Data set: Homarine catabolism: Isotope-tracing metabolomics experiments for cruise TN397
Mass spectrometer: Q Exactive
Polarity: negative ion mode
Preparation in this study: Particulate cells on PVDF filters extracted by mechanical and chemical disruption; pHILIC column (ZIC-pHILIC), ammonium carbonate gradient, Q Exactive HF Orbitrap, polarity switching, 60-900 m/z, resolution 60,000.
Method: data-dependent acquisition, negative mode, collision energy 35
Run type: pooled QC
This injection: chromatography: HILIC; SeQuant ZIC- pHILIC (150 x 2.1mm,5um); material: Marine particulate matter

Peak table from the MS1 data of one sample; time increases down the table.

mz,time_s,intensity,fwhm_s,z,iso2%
144.0558,442,1.3e5,2,-,-
94.0399,442,1.2e5,2,-,-
110.0712,442,1.2e5,2,-,-
125.0346,442,1.1e5,2,-,-
69.0082,442,1.1e5,3,-,-
189.0776,442,1.1e5,2,-,-
172.0621,442,1.0e5,2,-,-
200.0937,442,9.7e4,2,-,-
113.0345,442,9.6e4,4,-,-
131.0353,442,5.0e5,2,1,17
133.0509,442,4.7e5,2,-,-
118.0400,442,4.3e5,2,1,-
136.0506,442,4.2e5,2,-,-
122.0348,442,3.8e5,2,-,-
90.0086,442,3.5e5,2,-,-
163.0617,442,3.4e5,2,-,-
108.0556,442,2.7e5,2,-,-
147.0667,442,2.7e5,2,-,-
98.9547,442,2.1e5,3,-,-
96.0555,442,1.9e5,2,-,-
162.0665,442,1.9e5,2,-,-
186.0778,442,1.9e5,2,-,-
93.0082,442,1.7e5,3,-,-
112.0505,442,1.7e5,2,-,-
173.0825,442,1.6e5,2,-,-
160.0620,442,1.6e5,2,-,-
84.0191,442,1.5e5,2,-,-
149.0459,442,1.4e5,2,-,-
163.0981,442,1.2e5,2,-,-
161.0460,442,1.2e5,2,-,-
179.0568,442,1.2e5,2,-,-
112.0396,442,1.0e5,2,-,-
161.0824,442,1.0e5,2,-,-
162.0777,442,9.7e4,3,-,-
119.0240,442,9.2e4,2,-,-
61.0173,443,5.9e5,3,-,-
87.0439,443,3.0e5,57,-,-
74.9926,443,1.7e5,21,-,-
98.9656,443,1.3e5,4,-,-
61.0004,444,2.8e5,4,-,-
98.9656,446,1.5e5,2,-,-
122.0348,446,1.7e5,1,-,-
98.9656,448,1.4e5,2,-,-
76.9868,448,1.7e5,2,-,-
222.7645,448,1.1e5,9,-,-
89.0133,448,9.3e4,8,-,-
86.0235,448,2.5e5,74,-,-
233.9134,448,2.5e5,10,-,-
80.9534,448,1.9e5,2,-,-
80.8772,449,2.0e5,3,-,-
61.0358,449,9.0e4,3,-,-
96.9763,449,4.1e5,16,-,-
237.9092,450,2.3e5,9,-,-
61.1150,450,2.7e5,1,-,-
78.9551,451,1.4e5,2,-,-
78.8814,451,1.2e5,5,-,-
80.8772,451,2.9e5,5,-,-
78.8807,451,2.4e5,5,-,-
80.9020,451,9.5e4,7,-,-
235.9113,451,4.7e5,10,-,-
98.9656,451,1.5e5,1,-,-
90.9702,452,1.5e5,40,-,-
122.0348,452,3.2e5,1,-,-
150.0664,452,2.1e5,4,-,-
135.0667,452,1.8e5,3,-,-
145.0511,452,5.5e5,4,-,-
131.0353,452,3.8e5,2,-,-
133.0509,452,3.7e5,4,-,-
134.0350,452,3.4e5,3,-,-
148.0508,452,3.3e5,4,-,-
118.0400,452,3.2e5,4,-,-
136.0507,452,3.2e5,4,-,-
163.0617,452,2.8e5,4,-,-
147.0667,452,2.6e5,3,-,-
130.0401,452,2.5e5,4,-,-
157.0512,452,2.3e5,4,-,-
108.0192,452,2.2e5,3,-,-
159.0668,452,2.2e5,4,-,-
90.0086,452,2.2e5,4,-,-
108.0556,452,2.1e5,4,-,-
138.0664,452,1.7e5,4,-,-
175.0619,452,1.6e5,4,-,-
134.0714,452,1.4e5,4,-,-
177.0775,452,1.4e5,4,-,-
173.0826,452,1.3e5,3,-,-
160.0621,452,1.2e5,3,-,-
186.0779,452,1.2e5,2,-,-
146.0715,452,1.2e5,4,-,-
84.0192,452,1.1e5,2,-,-
162.0666,452,1.1e5,4,-,-
121.0397,452,1.1e5,2,-,-
82.9530,452,9.9e4,3,-,-
189.0776,452,9.5e4,4,-,-
171.0669,453,2.1e5,3,-,-
80.9543,453,2.0e5,5,-,-
122.0349,453,3.1e5,3,-,-
61.0006,453,4.1e5,15,-,-
61.9959,453,3.9e5,80,-,-
80.9534,454,2.2e5,3,-,-
93.0082,454,2.0e5,2,-,-
107.0240,454,2.0e5,4,-,-
78.9542,454,1.8e5,5,-,-
76.9869,454,1.4e5,1,-,-
167.0568,454,1.3e5,128,-,-
69.0082,454,1.2e5,2,-,-
144.0558,454,1.2e5,2,-,-
172.0622,454,1.2e5,3,-,-
116.0243,454,1.0e5,4,-,-
161.0459,454,9.3e4,5,-,-
80.8780,454,1.3e5,3,-,-
78.9552,454,1.1e5,4,-,-
66.0085,455,3.7e5,3,-,-
149.0460,455,1.3e5,2,-,-
108.0386,455,1.1e5,4,-,-
61.1151,456,3.1e5,1,-,-
303.8866,456,2.3e5,2,-,-
301.8887,457,2.4e5,3,-,-
61.0024,458,1.2e5,2,-,-
114.9352,459,1.6e5,10,-,-
96.9837,460,1.3e5,123,-,-
61.9981,460,1.1e5,24,-,-
74.0235,460,1.2e5,95,-,-
84.0079,461,1.4e5,64,-,-
122.0349,461,1.6e5,4,-,-
80.9021,462,1.1e5,8,-,-
78.9046,462,1.0e5,10,-,-
61.0174,463,4.2e5,4,-,-
80.9546,463,1.2e5,4,-,-
78.9552,463,9.9e4,4,-,-
78.8807,463,2.0e5,4,-,-
80.9534,463,1.8e5,4,-,-
254.8821,464,3.7e5,22,-,-
61.0010,464,2.8e5,3,-,-
78.9302,465,9.1e4,11,-,-
96.9763,465,4.0e5,14,-,-
252.8841,465,3.2e5,21,-,-
208.1102,465,1.1e5,9,2,-
80.9289,465,1.0e5,9,-,-
182.8244,465,1.4e5,20,-,-
80.7279,466,9.0e4,6,-,-
160.8422,467,1.4e5,18,-,-
80.9021,467,1.1e5,13,-,-
61.0359,467,9.4e4,3,-,-
122.0349,467,1.7e5,3,-,-
139.0157,468,1.4e5,25,-,-
90.9702,468,2.0e5,58,-,-
305.6794,468,1.1e5,29,-,-
80.9291,468,1.0e5,9,-,-
112.9981,469,9.2e4,71,-,-
78.8811,469,2.3e5,2,-,-
80.9544,469,2.0e5,3,-,-
78.9551,469,1.7e5,2,-,-
80.9534,470,2.0e5,4,-,-
80.8774,470,2.8e5,2,-,-
78.9540,470,1.7e5,2,-,-
78.8805,471,2.0e5,2,-,-
122.0348,471,1.6e5,4,-,-
95.9790,472,6.2e5,264,-,-
156.9969,472,1.1e5,9,-,-
152.9949,473,1.8e5,10,-,-
80.9640,473,3.3e5,95,-,-
124.9903,473,1.6e5,10,-,-
115.0754,473,1.9e5,24,-,-
101.0597,473,1.4e5,67,-,-
303.8867,474,2.0e5,1,-,-
301.8887,474,1.9e5,1,-,-
168.0494,475,1.1e5,99,-,-
91.0290,475,5.4e5,2,-,-
61.0174,475,4.8e5,3,-,-
80.8772,475,1.7e5,3,-,-
102.0549,476,2.1e5,94,-,-
303.6814,477,1.8e5,41,-,-
114.9352,477,1.3e5,34,-,-
96.9763,477,4.0e5,13,-,-
61.0011,477,2.4e5,3,-,-
195.9974,477,1.4e5,10,-,-
61.0166,477,5.7e5,1,-,-
301.6834,478,1.6e5,40,-,-
80.9534,479,1.2e5,2,-,-
197.9953,479,1.2e5,10,-,-
74.9926,481,2.4e5,34,-,-
96.9763,482,3.9e5,3,-,-
116.0706,482,6.2e5,12,-,-
61.1151,482,2.0e5,2,-,-
80.9534,482,1.9e5,1,-,-
102.0549,482,1.8e5,19,-,-
78.9540,482,1.4e5,1,-,-
145.0511,483,5.3e5,1,-,-
68.0129,483,3.9e5,2,-,-
134.0350,483,3.8e5,1,-,-
66.0085,483,3.7e5,1,-,-
131.0354,483,3.4e5,1,-,-
122.0349,483,3.0e5,2,-,-
136.0507,483,3.0e5,3,-,-
163.0618,483,2.9e5,1,-,-
124.0506,483,2.4e5,6,-,-
130.0400,483,2.3e5,9,-,-
108.0192,483,2.0e5,1,-,-
108.0556,483,1.9e5,1,-,-
110.0349,483,1.9e5,3,-,-
